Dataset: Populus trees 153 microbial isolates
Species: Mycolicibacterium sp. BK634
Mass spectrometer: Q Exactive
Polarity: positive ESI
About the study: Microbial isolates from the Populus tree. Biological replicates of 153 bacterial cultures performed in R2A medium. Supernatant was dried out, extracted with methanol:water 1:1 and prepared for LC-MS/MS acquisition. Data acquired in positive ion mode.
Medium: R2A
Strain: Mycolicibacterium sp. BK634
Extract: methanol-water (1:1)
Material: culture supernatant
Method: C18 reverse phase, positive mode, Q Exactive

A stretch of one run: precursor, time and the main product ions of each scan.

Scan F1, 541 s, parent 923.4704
major (50-100%): 665.3495 923.4711. moderate (15-50%): 666.3522. minor (0-15%): 355.0618 383.0564 583.1869 613.1838 693.3444 711.3550 905.4618.

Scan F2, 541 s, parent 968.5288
major (50-100%): 923.4705. moderate (15-50%): 665.3492 924.4742. minor (0-15%): 355.0611 383.0570 401.0681 613.1827 666.3523 693.3466 905.4617.
